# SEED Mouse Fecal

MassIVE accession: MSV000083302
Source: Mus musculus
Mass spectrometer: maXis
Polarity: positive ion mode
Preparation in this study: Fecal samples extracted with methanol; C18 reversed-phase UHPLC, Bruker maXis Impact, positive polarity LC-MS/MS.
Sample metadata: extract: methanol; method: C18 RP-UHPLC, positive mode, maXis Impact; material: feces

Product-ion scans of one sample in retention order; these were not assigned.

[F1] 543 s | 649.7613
Mass & INTENSITY \\
649.7559 & 100 \\
123.0411 & 13 \\
329.1563 & 13 \\
197.0780 & 11 \\
137.0566 & 7 \\
117.0920 & 7 \\
255.1190 & 6 \\
647.4213 & 6 \\
237.1127 & 5 \\
193.0860 & 5 \\
313.1616 & 5 \\
295.1488 & 5 \\
153.0512 & 5 \\
647.3152 & 5 \\
209.0791 & 5 \\
447.2918 & 5 \\
181.0837 & 5 \\
647.4769 & 4 \\

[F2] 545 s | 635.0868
Mass & INTENSITY \\
635.0798 & 100 \\
632.1479 & 19 \\
123.0415 & 12 \\
329.1552 & 11 \\
632.4030 & 10 \\
181.0834 & 10 \\
195.0992 & 9 \\
137.0583 & 9 \\
631.8934 & 8 \\
197.0776 & 7 \\
255.1201 & 6 \\
389.2474 & 6 \\
632.6490 & 6 \\
633.4702 & 6 \\
313.1613 & 5 \\
117.0913 & 5 \\
237.1107 & 5 \\
345.1531 & 4 \\

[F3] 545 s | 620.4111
Mass & INTENSITY \\
540.0020 & 100 \\
477.9859 & 40 \\
558.0129 & 33 \\
620.4025 & 27 \\
475.9893 & 23 \\
393.9675 & 21 \\
455.9816 & 18 \\
415.9691 & 13 \\
413.9740 & 11 \\
331.9527 & 10 \\
541.0056 & 10 \\
351.9596 & 7 \\
395.9657 & 5 \\
289.9403 & 4 \\
353.9536 & 4 \\
269.9368 & 4 \\
457.9805 & 4 \\
559.0126 & 4 \\

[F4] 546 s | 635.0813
Mass & INTENSITY \\
635.0801 & 100 \\
123.0405 & 12 \\
197.0767 & 10 \\
632.3976 & 9 \\
632.1491 & 9 \\
255.1176 & 9 \\
117.0914 & 8 \\
195.0975 & 7 \\
632.6475 & 7 \\
329.1539 & 7 \\
181.0806 & 6 \\
633.4252 & 6 \\
115.0745 & 5 \\
349.1908 & 5 \\
283.1128 & 5 \\
631.8920 & 5 \\
193.0812 & 5 \\
447.2895 & 5 \\

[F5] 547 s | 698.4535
Mass & INTENSITY \\
698.4510 & 100 \\
123.0413 & 8 \\
209.0774 & 7 \\
197.0771 & 6 \\
137.0579 & 6 \\
237.1075 & 5 \\
253.1041 & 5 \\
329.1550 & 5 \\
181.0821 & 5 \\
255.1197 & 4 \\
267.1167 & 4 \\
195.0993 & 4 \\
311.1494 & 4 \\
397.1831 & 4 \\
175.1319 & 4 \\
164.0778 & 4 \\
341.1565 & 3 \\
117.0897 & 3 \\

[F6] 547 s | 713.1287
Mass & INTENSITY \\
713.1270 & 100 \\
123.0407 & 12 \\
237.1068 & 7 \\
223.0944 & 7 \\
137.0573 & 6 \\
197.0792 & 6 \\
181.0826 & 6 \\
175.1322 & 5 \\
253.1057 & 5 \\
117.0909 & 5 \\
251.1235 & 4 \\
397.1799 & 4 \\
195.0992 & 4 \\
193.0830 & 4 \\
179.0694 & 4 \\
209.0766 & 4 \\
323.1465 & 4 \\
179.1045 & 4 \\

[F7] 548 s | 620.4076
Mass & INTENSITY \\
540.0012 & 100 \\
477.9865 & 37 \\
558.0120 & 32 \\
620.4046 & 21 \\
393.9665 & 19 \\
475.9891 & 19 \\
455.9837 & 16 \\
415.9705 & 14 \\
413.9741 & 14 \\
541.0036 & 13 \\
331.9509 & 8 \\
351.9572 & 6 \\
457.9796 & 5 \\
289.9414 & 5 \\
269.9371 & 4 \\
478.9847 & 4 \\
395.9620 & 4 \\
123.0401 & 4 \\

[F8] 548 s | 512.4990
Mass & INTENSITY \\
512.4982 & 100 \\
283.2616 & 98 \\
256.2620 & 94 \\
257.2659 & 25 \\
284.2634 & 18 \\
181.0838 & 17 \\
123.0409 & 16 \\
311.2910 & 15 \\
237.1111 & 13 \\
195.0967 & 13 \\
197.0742 & 12 \\
274.2722 & 12 \\
123.0787 & 11 \\
137.0566 & 10 \\
209.0792 & 9 \\
228.2309 & 9 \\
193.0830 & 9 \\
179.0665 & 9 \\

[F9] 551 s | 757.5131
Mass & INTENSITY \\
757.5122 & 100 \\
123.0417 & 3 \\
117.0917 & 3 \\
137.0581 & 3 \\
211.0944 & 2 \\
447.2889 & 2 \\
133.0868 & 2 \\
197.0777 & 2 \\
233.1744 & 2 \\
255.1182 & 2 \\
505.3306 & 2 \\
563.3696 & 2 \\
621.4111 & 2 \\
193.0831 & 2 \\
209.0779 & 2 \\
253.1039 & 2 \\
115.0745 & 1 \\
755.4585 & 1 \\

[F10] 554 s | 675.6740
Mass & INTENSITY \\
338.3412 & 100 \\
123.0425 & 31 \\
321.3148 & 29 \\
255.1194 & 21 \\
673.5036 & 20 \\
339.3448 & 19 \\
329.1569 & 17 \\
181.0830 & 16 \\
197.0775 & 14 \\
137.0585 & 14 \\
303.3064 & 14 \\
673.4225 & 13 \\
237.1083 & 13 \\
209.0793 & 11 \\
139.1111 & 10 \\
267.1178 & 10 \\
175.1335 & 10 \\
135.1163 & 9 \\

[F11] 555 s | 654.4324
Mass & INTENSITY \\
654.4274 & 100 \\
123.0414 & 10 \\
329.1555 & 7 \\
117.0908 & 6 \\
197.0787 & 6 \\
181.0832 & 5 \\
209.0781 & 5 \\
295.1522 & 5 \\
221.1137 & 5 \\
311.1487 & 5 \\
195.0996 & 5 \\
137.0573 & 5 \\
193.0841 & 5 \\
211.0950 & 5 \\
389.2505 & 5 \\
179.0673 & 4 \\
283.1181 & 4 \\
341.1562 & 4 \\

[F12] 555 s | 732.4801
Mass & INTENSITY \\
732.4774 & 100 \\
123.0420 & 8 \\
137.0568 & 6 \\
197.0799 & 4 \\
211.0939 & 4 \\
255.1210 & 4 \\
209.0796 & 4 \\
181.0829 & 4 \\
195.1016 & 3 \\
267.1193 & 3 \\
329.1595 & 3 \\
117.0899 & 3 \\
425.2104 & 3 \\
193.0850 & 3 \\
237.1080 & 2 \\
311.1448 & 2 \\
251.1250 & 2 \\
403.1926 & 2 \\

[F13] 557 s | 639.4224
Mass & INTENSITY \\
639.4177 & 100 \\
123.0424 & 12 \\
137.0567 & 8 \\
329.1589 & 6 \\
197.0776 & 6 \\
117.0912 & 5 \\
251.1270 & 5 \\
175.1338 & 5 \\
179.0679 & 5 \\
195.0979 & 5 \\
193.0847 & 5 \\
237.1087 & 4 \\
197.1147 & 4 \\
349.1877 & 4 \\
295.1491 & 4 \\
123.0809 & 4 \\
255.1180 & 4 \\
447.2883 & 4 \\

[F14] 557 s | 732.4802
Mass & INTENSITY \\
732.4763 & 100 \\
329.1591 & 7 \\
123.0422 & 6 \\
137.0571 & 6 \\
197.0783 & 5 \\
255.1188 & 5 \\
195.0996 & 5 \\
181.0820 & 4 \\
193.0826 & 3 \\
385.1842 & 3 \\
251.1266 & 3 \\
267.1229 & 3 \\
117.0903 & 3 \\
311.1479 & 3 \\
87.0448 & 3 \\
211.0943 & 3 \\
237.1054 & 3 \\
223.0940 & 3 \\

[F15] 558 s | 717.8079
Mass & INTENSITY \\
717.8022 & 100 \\
123.0420 & 8 \\
197.0784 & 5 \\
329.1557 & 5 \\
237.1114 & 5 \\
209.0792 & 5 \\
99.0803 & 4 \\
195.0997 & 4 \\
341.1570 & 4 \\
137.0567 & 4 \\
175.1315 & 4 \\
181.0848 & 4 \\
255.1216 & 4 \\
716.2043 & 3 \\
283.1125 & 3 \\
385.1812 & 3 \\
117.0916 & 3 \\
211.0941 & 3 \\

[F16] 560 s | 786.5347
Mass & INTENSITY \\
786.5345 & 100 \\
123.0426 & 3 \\
117.0916 & 3 \\
175.1318 & 2 \\
505.3316 & 2 \\
447.2892 & 2 \\
195.0998 & 2 \\
389.2493 & 2 \\
181.0845 & 1 \\
621.4138 & 1 \\
732.4749 & 1 \\
563.3727 & 1 \\
137.0570 & 1 \\
235.1306 & 1 \\
329.1551 & 1 \\
237.1098 & 1 \\
157.1198 & 1 \\
197.0781 & 1 \\

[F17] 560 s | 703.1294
Mass & INTENSITY \\
703.1259 & 100 \\
123.0421 & 6 \\
329.1559 & 6 \\
197.0773 & 6 \\
255.1191 & 6 \\
117.0904 & 5 \\
209.0762 & 4 \\
195.1005 & 4 \\
137.0579 & 4 \\
385.1805 & 4 \\
267.1220 & 4 \\
123.0799 & 3 \\
181.0842 & 3 \\
211.0922 & 3 \\
447.2925 & 3 \\
701.5459 & 3 \\
175.1336 & 3 \\
99.0813 & 3 \\

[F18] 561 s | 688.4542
Mass & INTENSITY \\
688.4486 & 100 \\
123.0417 & 8 \\
181.0826 & 6 \\
197.0799 & 4 \\
209.0778 & 4 \\
329.1547 & 4 \\
117.0911 & 4 \\
137.0567 & 4 \\
685.4282 & 4 \\
369.1841 & 3 \\
385.1819 & 3 \\
133.0861 & 3 \\
251.0863 & 3 \\
387.1986 & 3 \\
255.1196 & 3 \\
237.1087 & 3 \\
685.5198 & 3 \\
253.1358 & 3 \\

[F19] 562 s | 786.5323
Mass & INTENSITY \\
786.5318 & 100 \\
123.0419 & 3 \\
117.0911 & 3 \\
137.0568 & 2 \\
505.3265 & 2 \\
209.0779 & 2 \\
255.1200 & 2 \\
447.2837 & 2 \\
563.3715 & 2 \\
181.0827 & 2 \\
679.4600 & 1 \\
197.0773 & 1 \\
175.1326 & 1 \\
766.4970 & 1 \\
389.2481 & 1 \\
211.0943 & 1 \\
427.2266 & 1 \\
621.4138 & 1 \\

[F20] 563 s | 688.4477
Mass & INTENSITY \\
688.4449 & 100 \\
123.0409 & 9 \\
355.0662 & 9 \\
329.1537 & 7 \\
197.0764 & 6 \\
137.0558 & 5 \\
255.1185 & 4 \\
359.0217 & 4 \\
385.1777 & 4 \\
237.1077 & 4 \\
209.0763 & 4 \\
223.0911 & 4 \\
253.1021 & 4 \\
117.0896 & 4 \\
387.1957 & 4 \\
251.1227 & 4 \\
369.1823 & 4 \\
381.1844 & 3 \\

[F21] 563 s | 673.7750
Mass & INTENSITY \\
673.7706 & 100 \\
672.1733 & 16 \\
671.9211 & 9 \\
123.0402 & 8 \\
329.1525 & 6 \\
255.1162 & 5 \\
197.0774 & 5 \\
117.0908 & 5 \\
181.0824 & 4 \\
237.1073 & 4 \\
311.1431 & 4 \\
195.0977 & 4 \\
671.5111 & 4 \\
137.0577 & 4 \\
223.0938 & 4 \\
369.1829 & 4 \\
313.1574 & 3 \\
251.1242 & 3 \\

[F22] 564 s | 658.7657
Mass & INTENSITY \\
658.7594 & 100 \\
255.1174 & 10 \\
123.0397 & 9 \\
137.0565 & 9 \\
197.0763 & 9 \\
181.0814 & 9 \\
329.1537 & 9 \\
117.0906 & 7 \\
341.1531 & 7 \\
209.0756 & 6 \\
133.0850 & 5 \\
195.0976 & 4 \\
193.0805 & 4 \\
123.0801 & 4 \\
223.0927 & 4 \\
237.1075 & 4 \\
295.1460 & 4 \\
267.1150 & 4 \\

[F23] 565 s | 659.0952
Mass & INTENSITY \\
659.0897 & 100 \\
123.0408 & 9 \\
329.1478 & 6 \\
657.4865 & 6 \\
197.0750 & 6 \\
181.0817 & 5 \\
255.1177 & 5 \\
117.0896 & 5 \\
341.1512 & 5 \\
175.1290 & 4 \\
209.0764 & 4 \\
195.0947 & 4 \\
193.0806 & 4 \\
389.2426 & 4 \\
447.2829 & 4 \\
313.1592 & 3 \\
99.0789 & 3 \\
295.1467 & 3 \\

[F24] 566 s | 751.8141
Mass & INTENSITY \\
751.8130 & 100 \\
123.0397 & 7 \\
137.0544 & 3 \\
197.0757 & 3 \\
117.0898 & 3 \\
181.0805 & 2 \\
211.0913 & 2 \\
89.0595 & 2 \\
175.1312 & 2 \\
403.1851 & 2 \\
193.0793 & 2 \\
443.2180 & 2 \\
115.0761 & 2 \\
133.0831 & 2 \\
223.0903 & 2 \\
255.1153 & 2 \\
209.0746 & 2 \\
329.1516 & 2 \\

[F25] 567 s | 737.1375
Mass & INTENSITY \\
737.1355 & 100 \\
123.0396 & 5 \\
181.0798 & 3 \\
193.0805 & 2 \\
329.1549 & 2 \\
197.0739 & 2 \\
251.1208 & 2 \\
237.1030 & 2 \\
137.0546 & 2 \\
117.0890 & 2 \\
175.1287 & 2 \\
233.1711 & 2 \\
157.1199 & 2 \\
209.0758 & 1 \\
211.0886 & 1 \\
177.1135 & 1 \\
133.0832 & 1 \\
99.0783 & 1 \\

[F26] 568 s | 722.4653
Mass & INTENSITY \\
722.4611 & 100 \\
719.4479 & 5 \\
719.9450 & 5 \\
197.0756 & 4 \\
123.0414 & 4 \\
720.1959 & 4 \\
209.0762 & 4 \\
719.7004 & 3 \\
137.0543 & 3 \\
193.0807 & 3 \\
255.1150 & 3 \\
403.1850 & 3 \\
329.1533 & 3 \\
115.0730 & 3 \\
195.0966 & 3 \\
181.0809 & 3 \\
117.0890 & 2 \\
175.1314 & 2 \\

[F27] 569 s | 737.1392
Mass & INTENSITY \\
737.1370 & 100 \\
123.0396 & 6 \\
197.0749 & 4 \\
181.0807 & 3 \\
255.1172 & 3 \\
195.0956 & 3 \\
115.0751 & 3 \\
237.1085 & 3 \\
157.1189 & 3 \\
209.0736 & 3 \\
175.1324 & 3 \\
193.0789 & 2 \\
505.3200 & 2 \\
267.1148 & 2 \\
133.0842 & 2 \\
117.0897 & 2 \\
251.1187 & 2 \\
123.0790 & 2 \\

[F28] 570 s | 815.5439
Mass & INTENSITY \\
815.5448 & 100 \\
123.0408 & 2 \\
117.0902 & 1 \\
447.2860 & 1 \\
563.3712 & 1 \\
389.2470 & 1 \\
737.4886 & 1 \\
621.4083 & 1 \\
679.4591 & 1 \\
505.3281 & 1 \\
175.1312 & 1 \\
186.1220 & 1 \\
157.1016 & 1 \\
115.0742 & 1 \\
795.5311 & 1 \\
211.0925 & 1 \\
137.0548 & 1 \\
87.0442 & 1 \\

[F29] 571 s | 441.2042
Mass & INTENSITY \\
123.0405 & 100 \\
237.1064 & 41 \\
181.0818 & 40 \\
209.0750 & 40 \\
137.0552 & 38 \\
193.0816 & 37 \\
123.0783 & 32 \\
183.0604 & 32 \\
223.0920 & 31 \\
197.0764 & 30 \\
439.2223 & 29 \\
251.1214 & 25 \\
237.1413 & 25 \\
267.1194 & 25 \\
195.0958 & 23 \\
177.0863 & 23 \\
255.1167 & 22 \\
179.0651 & 21 \\

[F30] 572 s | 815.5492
Mass & INTENSITY \\
815.5488 & 100 \\
123.0410 & 2 \\
679.4542 & 2 \\
389.2466 & 1 \\
621.4133 & 1 \\
563.3715 & 1 \\
117.0896 & 1 \\
505.3302 & 1 \\
447.2884 & 1 \\
175.1340 & 1 \\
137.0582 & 1 \\
181.0828 & 1 \\
197.0767 & 1 \\
99.0803 & 1 \\
157.1019 & 1 \\
329.1500 & 1 \\
795.5341 & 1 \\
209.0770 & 1 \\

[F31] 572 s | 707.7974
Mass & INTENSITY \\
707.7957 & 100 \\
117.0908 & 3 \\
329.1538 & 3 \\
255.1186 & 3 \\
123.0417 & 3 \\
197.0781 & 3 \\
137.0557 & 3 \\
237.1084 & 3 \\
271.1115 & 2 \\
157.1226 & 2 \\
211.0919 & 2 \\
181.0837 & 2 \\
195.0991 & 2 \\
175.1323 & 2 \\
209.0772 & 2 \\
133.0846 & 2 \\
389.2480 & 2 \\
447.2851 & 2 \\

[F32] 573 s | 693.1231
Mass & INTENSITY \\
693.1199 & 100 \\
123.0411 & 5 \\
181.0825 & 5 \\
197.0761 & 4 \\
117.0910 & 3 \\
175.1315 & 3 \\
237.1092 & 3 \\
255.1198 & 3 \\
209.0769 & 3 \\
505.3312 & 3 \\
447.2919 & 3 \\
195.0981 & 2 \\
329.1533 & 2 \\
133.0848 & 2 \\
99.0792 & 2 \\
389.2452 & 2 \\
123.1183 & 2 \\
115.0738 & 2 \\

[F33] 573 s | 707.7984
Mass & INTENSITY \\
707.7947 & 100 \\
123.0408 & 5 \\
197.0768 & 4 \\
329.1544 & 3 \\
117.0920 & 3 \\
137.0567 & 3 \\
255.1187 & 3 \\
209.0762 & 3 \\
195.0959 & 3 \\
115.0749 & 2 \\
211.0920 & 2 \\
157.1224 & 2 \\
267.1207 & 2 \\
237.1073 & 2 \\
385.1786 & 2 \\
175.1294 & 2 \\
309.1673 & 2 \\
233.1744 & 2 \\

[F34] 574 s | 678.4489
Mass & INTENSITY \\
678.4445 & 100 \\
675.6776 & 22 \\
675.4253 & 18 \\
675.9283 & 15 \\
676.1797 & 12 \\
123.0422 & 8 \\
117.0913 & 6 \\
329.1540 & 5 \\
197.0769 & 5 \\
255.1157 & 4 \\
115.0743 & 4 \\
123.0802 & 4 \\
195.0993 & 3 \\
137.0577 & 3 \\
193.0829 & 3 \\
209.0777 & 3 \\
175.1318 & 3 \\
237.1083 & 3 \\

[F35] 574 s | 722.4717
Mass & INTENSITY \\
722.4695 & 100 \\
123.0415 & 13 \\
197.0782 & 11 \\
255.1175 & 10 \\
181.0825 & 9 \\
137.0565 & 9 \\
329.1550 & 8 \\
209.0781 & 7 \\
195.0973 & 6 \\
117.0908 & 6 \\
179.0658 & 5 \\
385.1812 & 5 \\
193.0826 & 5 \\
223.0933 & 4 \\
678.1074 & 4 \\
563.3665 & 4 \\
679.4406 & 4 \\
311.1461 & 4 \\

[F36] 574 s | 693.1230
Mass & INTENSITY \\
693.1209 & 100 \\
123.0410 & 4 \\
329.1551 & 4 \\
181.0826 & 3 \\
447.2801 & 3 \\
197.0776 & 3 \\
255.1194 & 3 \\
117.0918 & 3 \\
621.4109 & 2 \\
175.1322 & 2 \\
137.0562 & 2 \\
323.1439 & 2 \\
385.1818 & 2 \\
209.0785 & 2 \\
195.0977 & 2 \\
133.0859 & 2 \\
505.3262 & 2 \\
233.1718 & 2 \\

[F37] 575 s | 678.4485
Mass & INTENSITY \\
678.4447 & 100 \\
675.6793 & 13 \\
675.9274 & 12 \\
675.4272 & 11 \\
676.1790 & 7 \\
123.0415 & 5 \\
197.0765 & 5 \\
117.0904 & 4 \\
676.4349 & 4 \\
329.1527 & 4 \\
675.5026 & 3 \\
181.0818 & 3 \\
237.1085 & 3 \\
175.1318 & 2 \\
211.0924 & 2 \\
209.0777 & 2 \\
255.1170 & 2 \\
137.0567 & 2 \\

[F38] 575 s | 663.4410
Mass & INTENSITY \\
663.4347 & 100 \\
181.0830 & 6 \\
123.0417 & 6 \\
197.0761 & 5 \\
329.1555 & 4 \\
255.1190 & 4 \\
661.3300 & 3 \\
137.0576 & 3 \\
117.0910 & 3 \\
661.5428 & 3 \\
108.0866 & 3 \\
209.0766 & 3 \\
99.0804 & 3 \\
175.1336 & 3 \\
267.1154 & 3 \\
341.1581 & 3 \\
359.1670 & 3 \\
195.0974 & 3 \\

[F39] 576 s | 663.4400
Mass & INTENSITY \\
663.4360 & 100 \\
123.0411 & 7 \\
137.0571 & 5 \\
211.0944 & 4 \\
197.0779 & 4 \\
99.0811 & 4 \\
329.1575 & 4 \\
255.1207 & 3 \\
661.5248 & 3 \\
495.2623 & 3 \\
175.1326 & 3 \\
157.1230 & 3 \\
181.0824 & 3 \\
237.1099 & 3 \\
133.0865 & 2 \\
123.0797 & 2 \\
195.0971 & 2 \\
363.1929 & 2 \\

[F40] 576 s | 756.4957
Mass & INTENSITY \\
756.4926 & 100 \\
123.0412 & 4 \\
197.0790 & 3 \\
267.1209 & 2 \\
195.0999 & 2 \\
157.1233 & 2 \\
329.1512 & 2 \\
181.0831 & 2 \\
117.0899 & 2 \\
193.0833 & 2 \\
255.1189 & 2 \\
233.1766 & 1 \\
295.1470 & 1 \\
385.1828 & 1 \\
237.1115 & 1 \\
137.0565 & 1 \\
383.1649 & 1 \\
133.0863 & 1 \\

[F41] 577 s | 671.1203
Mass & INTENSITY \\
123.0417 & 100 \\
329.1544 & 79 \\
181.0813 & 69 \\
237.1120 & 56 \\
669.5399 & 54 \\
195.0983 & 51 \\
255.1184 & 51 \\
117.0907 & 50 \\
369.1877 & 46 \\
197.0793 & 45 \\
447.2826 & 45 \\
209.0776 & 45 \\
179.0659 & 43 \\
175.1321 & 42 \\
389.2520 & 41 \\
253.1052 & 40 \\
99.0808 & 40 \\
193.0829 & 38 \\

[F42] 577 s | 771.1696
Mass & INTENSITY \\
771.1683 & 100 \\
123.0419 & 5 \\
117.0910 & 3 \\
137.0581 & 3 \\
181.0842 & 3 \\
329.1555 & 3 \\
211.0923 & 2 \\
197.0759 & 2 \\
209.0788 & 2 \\
115.0752 & 2 \\
255.1183 & 2 \\
251.1247 & 2 \\
769.3757 & 2 \\
267.1171 & 2 \\
87.0444 & 2 \\
195.0984 & 2 \\
175.1322 & 2 \\
193.0831 & 2 \\

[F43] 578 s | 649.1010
Mass & INTENSITY \\
649.0949 & 100 \\
123.0421 & 6 \\
255.1181 & 5 \\
329.1586 & 5 \\
181.0834 & 4 \\
197.0766 & 4 \\
117.0922 & 4 \\
193.0852 & 3 \\
647.5126 & 3 \\
389.2477 & 3 \\
647.3173 & 3 \\
647.4813 & 3 \\
99.0814 & 3 \\
137.0582 & 3 \\
237.1083 & 3 \\
235.1294 & 3 \\
447.2907 & 3 \\
123.0794 & 3 \\

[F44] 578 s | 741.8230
Mass & INTENSITY \\
741.8188 & 100 \\
137.0572 & 3 \\
123.0417 & 3 \\
197.0785 & 3 \\
195.0997 & 3 \\
255.1206 & 3 \\
115.0757 & 2 \\
117.0911 & 2 \\
181.0840 & 2 \\
175.1338 & 2 \\
209.0779 & 2 \\
295.1511 & 2 \\
235.1283 & 2 \\
237.1098 & 2 \\
267.1198 & 2 \\
193.0836 & 2 \\
385.1775 & 2 \\
251.1256 & 2 \\

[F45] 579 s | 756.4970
Mass & INTENSITY \\
756.4944 & 100 \\
123.0419 & 5 \\
197.0791 & 4 \\
137.0572 & 3 \\
181.0823 & 3 \\
237.1118 & 3 \\
209.0784 & 2 \\
255.1196 & 2 \\
195.0988 & 2 \\
175.1326 & 2 \\
295.1493 & 2 \\
117.0907 & 2 \\
329.1565 & 2 \\
193.0814 & 2 \\
307.1513 & 2 \\
389.2480 & 2 \\
251.1238 & 2 \\
425.2090 & 2 \\

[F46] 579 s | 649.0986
Mass & INTENSITY \\
649.0961 & 100 \\
123.0409 & 6 \\
329.1553 & 6 \\
197.0793 & 4 \\
137.0577 & 4 \\
181.0835 & 4 \\
255.1188 & 3 \\
209.0788 & 3 \\
447.2889 & 3 \\
117.0908 & 3 \\
647.4398 & 3 \\
211.0927 & 2 \\
175.1339 & 2 \\
195.1010 & 2 \\
563.3815 & 2 \\
183.0632 & 2 \\
253.1034 & 2 \\
341.1560 & 2 \\

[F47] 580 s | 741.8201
Mass & INTENSITY \\
741.8182 & 100 \\
123.0415 & 5 \\
117.0903 & 4 \\
137.0570 & 3 \\
255.1182 & 3 \\
209.0767 & 2 \\
175.1319 & 2 \\
197.0771 & 2 \\
329.1566 & 2 \\
115.0747 & 2 \\
133.0841 & 2 \\
181.0826 & 2 \\
739.3627 & 2 \\
295.1520 & 2 \\
157.1243 & 2 \\
193.0854 & 2 \\
253.1022 & 2 \\
99.0808 & 2 \\

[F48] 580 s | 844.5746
Mass & INTENSITY \\
844.5732 & 100 \\
505.3335 & 2 \\
447.2902 & 2 \\
679.4552 & 1 \\
563.3737 & 1 \\
117.0914 & 1 \\
737.4940 & 1 \\
175.1326 & 1 \\
389.2472 & 1 \\
186.1229 & 1 \\
621.4146 & 1 \\
197.0782 & 1 \\
795.5373 & 1 \\
123.0414 & 1 \\
157.1046 & 1 \\
790.1843 & 1 \\
215.1429 & 1 \\
233.1731 & 1 \\

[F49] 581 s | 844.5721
Mass & INTENSITY \\
844.5721 & 100 \\
621.4108 & 2 \\
447.2889 & 2 \\
505.3305 & 2 \\
679.4548 & 2 \\
117.0903 & 1 \\
123.0418 & 1 \\
790.8456 & 1 \\
563.3677 & 1 \\
389.2470 & 1 \\
737.4973 & 1 \\
790.5121 & 1 \\
197.0782 & 1 \\
175.1321 & 1 \\
186.1221 & 1 \\
233.1740 & 1 \\
795.5374 & 1 \\
790.1758 & 1 \\

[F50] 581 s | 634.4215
Mass & INTENSITY \\
634.4188 & 100 \\
631.6514 & 11 \\
631.4034 & 10 \\
329.1560 & 9 \\
631.9061 & 9 \\
632.1557 & 6 \\
123.0412 & 6 \\
631.5117 & 5 \\
197.0771 & 5 \\
137.0565 & 4 \\
255.1198 & 4 \\
447.2900 & 3 \\
181.0826 & 3 \\
195.0981 & 3 \\
251.1228 & 3 \\
183.0633 & 3 \\
209.0765 & 3 \\
631.3206 & 3 \\

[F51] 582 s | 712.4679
Mass & INTENSITY \\
712.4667 & 100 \\
123.0409 & 5 \\
195.0969 & 3 \\
209.0761 & 3 \\
181.0818 & 3 \\
175.1312 & 2 \\
137.0571 & 2 \\
197.0791 & 2 \\
237.1076 & 2 \\
389.2481 & 2 \\
193.0824 & 2 \\
117.0917 & 2 \\
99.0806 & 2 \\
329.1554 & 2 \\
295.1492 & 2 \\
87.0454 & 2 \\
341.1572 & 1 \\
133.0869 & 1 \\

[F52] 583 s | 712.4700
Mass & INTENSITY \\
712.4666 & 100 \\
123.0418 & 4 \\
117.0910 & 3 \\
209.0757 & 3 \\
137.0574 & 3 \\
329.1553 & 2 \\
193.0823 & 2 \\
447.2878 & 2 \\
197.0773 & 2 \\
255.1209 & 2 \\
175.1318 & 2 \\
505.3185 & 2 \\
115.0749 & 2 \\
157.1220 & 2 \\
181.0815 & 2 \\
385.1809 & 2 \\
221.1165 & 2 \\
341.1530 & 2 \\

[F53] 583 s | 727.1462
Mass & INTENSITY \\
727.1427 & 100 \\
123.0419 & 4 \\
117.0905 & 3 \\
197.0779 & 3 \\
223.0927 & 3 \\
137.0561 & 2 \\
157.1218 & 2 \\
255.1183 & 2 \\
447.2863 & 2 \\
329.1559 & 2 \\
725.3601 & 2 \\
181.0831 & 2 \\
195.0984 & 2 \\
505.3324 & 2 \\
237.1071 & 2 \\
193.0819 & 2 \\
563.3690 & 2 \\
385.1821 & 2 \\

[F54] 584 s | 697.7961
Mass & INTENSITY \\
697.7919 & 100 \\
123.0409 & 3 \\
197.0770 & 3 \\
181.0824 & 3 \\
209.0780 & 3 \\
237.1097 & 3 \\
175.1305 & 3 \\
295.1473 & 2 \\
117.0910 & 2 \\
255.1178 & 2 \\
211.0938 & 2 \\
563.3712 & 2 \\
267.1196 & 2 \\
695.3515 & 2 \\
99.0810 & 2 \\
115.0751 & 2 \\
369.1867 & 2 \\
325.1617 & 2 \\

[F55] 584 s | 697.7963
Mass & INTENSITY \\
697.7944 & 100 \\
123.0423 & 4 \\
197.0789 & 3 \\
209.0777 & 3 \\
117.0911 & 3 \\
175.1329 & 2 \\
255.1201 & 2 \\
181.0836 & 2 \\
137.0564 & 2 \\
385.1829 & 2 \\
295.1522 & 2 \\
237.1097 & 2 \\
329.1551 & 2 \\
505.3350 & 2 \\
447.2962 & 2 \\
87.0445 & 1 \\
177.0887 & 1 \\
381.1919 & 1 \\

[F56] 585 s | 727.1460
Mass & INTENSITY \\
727.1448 & 100 \\
123.0419 & 8 \\
255.1204 & 5 \\
137.0585 & 5 \\
181.0815 & 4 \\
329.1560 & 4 \\
195.0984 & 4 \\
117.0906 & 4 \\
209.0758 & 4 \\
183.0619 & 3 \\
725.3951 & 3 \\
385.1808 & 3 \\
197.0778 & 3 \\
237.1050 & 3 \\
97.0654 & 3 \\
505.3312 & 3 \\
221.1131 & 3 \\
179.0693 & 3 \\

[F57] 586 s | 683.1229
Mass & INTENSITY \\
683.1185 & 100 \\
123.0422 & 6 \\
679.6844 & 5 \\
679.4440 & 4 \\
679.9405 & 4 \\
117.0904 & 4 \\
181.0831 & 3 \\
175.1311 & 3 \\
197.0764 & 3 \\
137.0564 & 3 \\
209.0768 & 2 \\
195.0991 & 2 \\
253.1078 & 2 \\
255.1200 & 2 \\
447.2914 & 2 \\
99.0805 & 2 \\
87.0441 & 2 \\
295.1489 & 2 \\

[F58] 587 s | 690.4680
Mass & INTENSITY \\
123.0418 & 100 \\
329.1557 & 75 \\
117.0920 & 52 \\
687.5438 & 51 \\
181.0839 & 48 \\
175.1319 & 45 \\
255.1187 & 43 \\
137.0565 & 42 \\
209.0775 & 41 \\
385.1849 & 40 \\
389.2528 & 37 \\
403.1931 & 37 \\
195.0981 & 35 \\
425.2610 & 34 \\
197.0774 & 34 \\
211.0936 & 33 \\
447.2868 & 33 \\
687.3657 & 31 \\

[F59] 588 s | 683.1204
Mass & INTENSITY \\
683.1168 & 100 \\
123.0421 & 3 \\
679.4436 & 3 \\
181.0851 & 2 \\
679.6859 & 2 \\
117.0918 & 2 \\
197.0782 & 2 \\
381.1819 & 2 \\
175.1337 & 2 \\
563.3724 & 2 \\
447.2945 & 2 \\
157.1211 & 2 \\
193.0851 & 2 \\
323.1453 & 2 \\
211.0925 & 1 \\
255.1189 & 1 \\
329.1543 & 1 \\
137.0571 & 1 \\

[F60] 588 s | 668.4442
Mass & INTENSITY \\
668.4417 & 100 \\
123.0415 & 5 \\
117.0914 & 4 \\
197.0773 & 3 \\
329.1560 & 3 \\
195.0991 & 3 \\
325.1573 & 3 \\
237.1110 & 3 \\
137.0575 & 3 \\
175.1322 & 2 \\
447.2913 & 2 \\
193.0827 & 2 \\
209.0770 & 2 \\
389.2459 & 2 \\
211.0950 & 2 \\
563.3669 & 2 \\
255.1218 & 2 \\
295.1451 & 2 \\
